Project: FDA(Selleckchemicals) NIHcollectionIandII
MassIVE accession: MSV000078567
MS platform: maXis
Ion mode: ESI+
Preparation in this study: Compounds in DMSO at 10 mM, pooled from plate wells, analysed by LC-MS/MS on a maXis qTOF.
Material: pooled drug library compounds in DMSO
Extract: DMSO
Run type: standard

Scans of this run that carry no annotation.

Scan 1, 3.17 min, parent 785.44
strong (>30%): 375.21 393.22
medium (5-30%): 173.13 188.14 203.08 376.21 376.42 394.22 395.22
weak (<5%): 117.07 165.88 187.13 189.07 233.18 247.46 287.20 293.30 325.47 344.07 368.79 375.26 376.35 377.21 393.06 651.99 689.04 695.65 704.10

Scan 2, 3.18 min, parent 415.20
strong (>30%): 415.20
medium (5-30%): 145.10 196.09 197.11 270.90 278.81 311.19 389.67 406.18 410.69 413.22 415.54
weak (<5%): 415.34

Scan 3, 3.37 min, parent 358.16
strong (>30%): 343.14
medium (5-30%): 52.18 123.11 152.48 170.07 175.07 203.92 204.07 226.90 237.51 245.08 245.11 256.05 257.07 257.11 259.13 283.09 283.12 288.15 301.10 316.19 317.19 323.15 344.15 356.28 358.16
weak (<5%): 159.09 260.02

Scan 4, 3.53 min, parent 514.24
strong (>30%): 475.19 476.19
medium (5-30%): 172.13 232.17 294.93 295.17 327.99 356.37 379.08 392.21 412.02 417.00 430.29 432.27 459.43 464.18 475.05 476.27 493.20 495.22 514.23
weak (<5%): 453.20 455.18 476.31 477.19 494.21

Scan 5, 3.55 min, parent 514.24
strong (>30%): 475.19 476.19 493.20
medium (5-30%): 135.05 164.92 243.94 322.88 399.01 413.27 436.84 453.20 472.02 474.54 475.25 476.41 493.78 494.20 495.22 514.23
weak (<5%): 477.21

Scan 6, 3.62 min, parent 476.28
strong (>30%): 476.28
medium (5-30%): 122.10 127.05 134.10 134.95 148.11 184.11 214.16 253.16 259.45 263.17 282.18 288.19 295.17 315.20 322.52 330.20 358.21 374.24 378.85 416.26 417.26 476.20
weak (<5%): 101.00 150.09 207.06 226.13 252.15

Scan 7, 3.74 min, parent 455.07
strong (>30%): 173.07 274.10 436.04 438.04 453.07 455.07
medium (5-30%): 118.07 128.05 131.07 144.06 147.09 148.08 149.07 164.95 174.06 198.08 225.13 247.14 274.73 276.11 277.99 288.97 292.98 328.12 408.05 410.05 436.09 439.04

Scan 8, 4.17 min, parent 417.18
strong (>30%): 302.08 344.13 417.18
medium (5-30%): 153.06 162.97 169.07 179.04 199.09 211.09 215.07 235.06 255.06 256.08 257.09 285.07 285.13 286.08 288.07 288.92 289.09 303.09 304.08 320.09 345.13 362.13 375.13 376.32 414.26

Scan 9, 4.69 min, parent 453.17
strong (>30%): 453.17
weak (<5%): 158.96 199.01 207.09 220.93 243.94 308.89 340.97 354.87 360.07 364.89 377.85 410.91 413.88 433.27 438.61 439.07

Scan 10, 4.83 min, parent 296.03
strong (>30%): 214.04 215.05 250.02 252.02
medium (5-30%): 216.04 217.05 251.02 278.01 279.01 280.01 296.02
weak (<5%): 51.90 61.06 66.70 135.06 146.17 175.14 211.87 214.99 217.08 242.03 245.97 249.92 250.89 253.02 296.10

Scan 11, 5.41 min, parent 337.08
strong (>30%): 337.07
medium (5-30%): 96.50 243.16 268.48 275.86 285.40 305.89 317.04 335.22
weak (<5%): 135.05 212.14

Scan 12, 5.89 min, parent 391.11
strong (>30%): 391.11
medium (5-30%): 58.60 107.97 118.85 119.00 121.99 144.05 144.07 146.06 169.05 171.05 197.07 202.01 247.02 249.35 260.03 261.05 262.05 264.05 275.05 280.02 328.85 341.65 353.51 388.23 389.19 391.21 391.26

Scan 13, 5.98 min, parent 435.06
strong (>30%): 435.06
medium (5-30%): 144.06 145.08 145.93 162.95 164.95 172.09 237.08 273.11 275.99 277.99 292.01 304.99 305.98 317.01 339.13
weak (<5%): 73.98 107.94 131.07 143.67 154.04 157.08 194.06 277.67 306.99 308.00 321.24 435.18

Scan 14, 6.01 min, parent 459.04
strong (>30%): 438.05 457.04 459.04
medium (5-30%): 138.72 249.01 439.06 455.04 456.07 457.33
weak (<5%): 232.94 280.81 285.12 298.87 306.99 357.50 357.86 377.92 390.98 393.89 400.97 406.39 410.32 437.06 450.70 453.17 455.65

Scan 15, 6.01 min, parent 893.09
strong (>30%): 457.04 459.04
medium (5-30%): 458.04 460.04
weak (<5%): 461.04

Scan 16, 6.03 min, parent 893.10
strong (>30%): 457.04 459.04
medium (5-30%): 458.04 460.04

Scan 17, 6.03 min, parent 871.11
strong (>30%): 435.06 436.06 437.05
medium (5-30%): 438.06
weak (<5%): 439.06

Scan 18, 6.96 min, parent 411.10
strong (>30%): 411.09
medium (5-30%): 135.05 140.14 160.12 200.82 207.56 223.09 241.96 252.99 285.14 301.14 302.14 324.91 326.93 371.17 381.03 408.17 409.27 411.30

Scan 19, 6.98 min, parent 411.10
strong (>30%): 411.09
medium (5-30%): 371.16
weak (<5%): 141.96 218.04 249.18 257.88 277.91 300.11 301.13 315.14 338.83 366.12 373.18 408.75 409.27 411.30

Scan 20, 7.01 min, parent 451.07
strong (>30%): 449.07 451.07
medium (5-30%): 146.06 158.96 160.95 161.94 175.96 176.97 224.10 240.09 258.09 276.44 290.01 298.09 317.99 319.01 328.13 341.16 351.25 372.17 391.91 403.16 404.82 412.81 421.06 425.82 438.31 451.02

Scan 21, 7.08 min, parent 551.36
strong (>30%): 551.36
medium (5-30%): 127.04 132.98 155.94 158.97 226.95 338.11 348.01 394.92 412.10 424.90 455.84 456.81 465.24 468.69 479.26 486.85 513.10 529.01 529.39 548.36 551.43
weak (<5%): 288.91 507.81

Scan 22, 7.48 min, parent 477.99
strong (>30%): 475.99 477.98
medium (5-30%): 140.49 145.08 146.06 156.07 183.90 257.08 257.96 273.11 296.88 323.23 377.25 399.10 434.83 442.28 455.96 457.00 458.01 459.00 460.01 460.20 474.02 475.02 475.35 475.80 476.30 477.78

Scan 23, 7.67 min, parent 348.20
strong (>30%): 348.19
medium (5-30%): 171.82 183.92 183.94 207.85 213.92 256.88 281.89 301.09 307.12 348.24 348.29

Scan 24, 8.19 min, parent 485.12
strong (>30%): 485.11
medium (5-30%): 178.00 194.09 289.91 389.09 418.06 427.03 482.18 482.31 485.29

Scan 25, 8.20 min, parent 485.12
strong (>30%): 485.11
weak (<5%): 113.13 170.04 177.96 225.06 228.16 286.78 289.06 315.18 383.26 421.82 433.21 439.85 463.57 476.64 482.29 482.32 485.21 485.28

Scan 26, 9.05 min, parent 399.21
strong (>30%): 399.21
medium (5-30%): 198.89 220.93 285.30 365.02 379.79 384.33 397.31 399.30

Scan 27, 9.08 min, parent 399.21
strong (>30%): 399.21
medium (5-30%): 127.16 151.08 175.10 196.89 204.33 227.14 235.01 301.20 338.16 357.15 394.88 397.20 399.31

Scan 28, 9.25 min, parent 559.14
strong (>30%): 559.13
medium (5-30%): 559.38
weak (<5%): 91.70 132.91 132.99 226.95 236.91 271.98 281.04 291.23 291.93 298.03 300.21 301.21 301.24 303.20 354.91 358.06 371.12 374.09 423.88 439.34 442.90 486.37 504.58 526.31 558.77 559.51

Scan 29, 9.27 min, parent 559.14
strong (>30%): 559.13
weak (<5%): 158.96 190.15 226.95 274.94 288.92 299.04 301.21 312.88 327.20 356.07 362.93 373.10 384.23 410.91 447.91 525.20 554.12 556.34 559.38 559.53

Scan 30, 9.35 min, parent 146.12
strong (>30%): 103.96 105.95 121.97 131.96 133.96 146.12
medium (5-30%): 56.76 61.75 73.02 74.82 86.89 88.17 100.11 104.96 106.09 116.97 122.16 122.97 123.96 130.55 134.08 145.98

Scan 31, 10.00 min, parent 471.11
strong (>30%): 471.11
medium (5-30%): 172.11
weak (<5%): 109.27 116.05 121.04 128.15 149.73 155.55 173.12 192.97 217.95 218.08 266.89 266.97 286.03 288.04 289.03 290.36 326.83 336.92 341.20 365.80 378.91 397.16 404.93 427.31 469.35 471.36

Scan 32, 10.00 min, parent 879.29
strong (>30%): 471.10 473.10
medium (5-30%): 87.64 172.11 226.95 286.04 471.18 472.11 473.17 474.11 475.10 815.74
weak (<5%): 64.37 116.06 158.97 173.12 213.90 269.02 270.01 317.90 332.91 350.87 362.93 465.40 475.92 476.09 595.86 706.37

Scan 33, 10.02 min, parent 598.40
strong (>30%): 598.40
medium (5-30%): 158.96 166.09 179.01 226.95 254.93 269.95 300.89 336.25 354.89 362.93 366.90 455.82 462.90 488.88 498.90 555.35 559.36 561.26 566.87 587.40 588.92 595.92 596.36 596.41 596.82 598.32 598.56

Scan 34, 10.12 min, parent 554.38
strong (>30%): 554.37
medium (5-30%): 158.96 294.93 341.34 351.21 352.89 420.88 430.93 472.89 546.81

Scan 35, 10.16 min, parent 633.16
strong (>30%): 633.15
medium (5-30%): 158.96 226.95 362.93 430.91 498.90 631.44 633.40
weak (<5%): 79.27 227.04 227.95 243.94 286.00 294.94 295.52 297.99 306.85 308.90 354.01 432.93 447.11 486.99 518.80 532.35 582.86 596.82 598.91 633.37

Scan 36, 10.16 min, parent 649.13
strong (>30%): 649.12
medium (5-30%): 216.90 226.95 294.93 340.35 362.93 427.84 430.89 430.93 431.02 473.10 515.89 594.30 643.62 645.44 647.44 647.52 649.20 649.44

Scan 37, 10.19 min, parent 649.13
strong (>30%): 649.13
medium (5-30%): 132.54 150.59 226.96 242.93 311.94 362.93 384.87 430.92 431.91 442.89 444.86 446.87 447.91 465.23 486.78 515.91 526.41 566.88 583.88 609.02 612.02 615.88 645.93 647.43 647.55 649.45

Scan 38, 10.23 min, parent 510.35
strong (>30%): 510.34
medium (5-30%): 166.09 373.72 458.43 471.10 510.03 510.74
weak (<5%): 158.96 214.05 226.95 232.63 269.20 282.19 306.92 308.90 336.26 349.26 358.77 362.91 397.23 398.22 402.30 414.77 474.29 499.35 507.33 507.88 510.28

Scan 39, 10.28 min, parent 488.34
strong (>30%): 488.33
medium (5-30%): 135.06 174.11 218.92 226.95 232.13 251.10 288.93 352.89 352.97 360.23 372.89 420.86 424.15 453.04 477.36 478.35 485.34 485.86 486.34 488.22
weak (<5%): 216.92 351.21 362.93 424.35 485.12 485.79 486.43

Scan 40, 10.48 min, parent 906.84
strong (>30%): 226.95
medium (5-30%): 154.38 158.97 172.11 218.92 242.92 243.94 252.87 265.96 294.94 304.99 320.87 360.31 362.93 390.88 393.30 430.92 431.91 498.90 499.90 566.89 634.88 702.87 770.86 838.82 839.84 874.13 906.55

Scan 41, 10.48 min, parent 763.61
strong (>30%): 393.30 394.30
medium (5-30%): 158.97 216.91 226.95 273.85 286.05 305.17 311.93 352.89 356.08 360.31 389.17 394.36 395.30 396.38 412.92 425.14 430.92 442.86 463.27 479.18 488.87 489.89 490.88 694.83 704.94 763.51

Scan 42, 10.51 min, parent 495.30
strong (>30%): 495.30
medium (5-30%): 83.33 90.97 158.96 166.06 226.95 286.46 294.94 329.17 362.92 394.31 430.92 456.13 495.04

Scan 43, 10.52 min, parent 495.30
strong (>30%): 226.95 495.30
medium (5-30%): 158.96 294.94 360.34 362.92 430.91 495.37
weak (<5%): 139.16 194.28 268.05 317.21 335.20 358.15 360.00 367.28 381.30 397.22 452.47 493.32 495.42 495.54 495.68

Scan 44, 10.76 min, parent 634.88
strong (>30%): 158.96 226.95 362.92 430.91
medium (5-30%): 85.00 226.36 226.90 226.92 229.39 232.90 263.12 267.98 279.20 294.94 325.18 417.17 432.92 488.85 496.42 498.90 500.89 564.99 583.88 592.94 598.89 602.39 633.32 634.88

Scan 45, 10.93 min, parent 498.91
strong (>30%): 226.95
medium (5-30%): 90.97 105.87 135.05 158.96 184.90 227.95 292.97 294.94 294.97 332.61 352.10 362.93 364.92 382.32 432.17 464.77 480.46 496.32 496.38 496.84 499.26
weak (<5%): 228.96 430.90

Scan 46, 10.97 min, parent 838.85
strong (>30%): 158.96 226.95 362.93 430.91 566.89 634.87 702.86
medium (5-30%): 107.97 126.34 200.95 229.50 270.97 294.94 299.01 305.23 363.93 412.91 498.90 501.90 548.89 567.90 660.84 703.86 770.86 819.00 838.76 838.84 838.99

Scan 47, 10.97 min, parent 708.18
strong (>30%): 226.95 708.17
medium (5-30%): 128.95 158.96 227.95 243.94 298.92 299.17 329.24 383.20 420.85 430.91 431.93 432.92 437.20 440.18 447.89 488.90 553.37 566.89 644.12 672.43 702.87 705.50 705.57 706.49 708.38 708.43

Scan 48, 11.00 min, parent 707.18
strong (>30%): 707.17
medium (5-30%): 158.96 226.95 430.91
weak (<5%): 235.09 242.93 291.16 294.94 298.98 305.00 310.91 380.92 424.68 431.92 433.92 436.90 498.90 499.90 500.83 514.89 561.86 566.89 634.87 666.15 685.59 685.71 693.74 705.47

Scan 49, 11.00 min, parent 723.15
strong (>30%): 723.14
medium (5-30%): 226.95 430.91 447.92 453.90 566.88 721.46 723.33
weak (<5%): 107.97 135.00 158.96 200.96 216.93 228.96 242.93 311.93 334.96 336.92 447.96 490.58 515.89 521.02 521.15 586.94 588.85 684.84 723.38 723.54

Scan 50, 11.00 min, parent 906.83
strong (>30%): 226.95 362.93 634.88
medium (5-30%): 158.96 297.02 330.93 374.87 378.89 430.91 431.92 437.21 496.90 498.90 499.91 540.89 566.89 567.90 575.12 635.87 702.86 703.88 712.09 720.38 770.84 770.93 772.85 838.84 839.59

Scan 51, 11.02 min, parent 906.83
strong (>30%): 226.95 362.93
medium (5-30%): 90.69 135.00 158.96 262.96 298.97 404.94 430.91 439.23 465.22 498.90 500.90 500.95 566.89 596.95 677.72 702.86 741.89 770.85 773.35 836.42 838.84 842.34 860.82 900.60 903.59 906.83
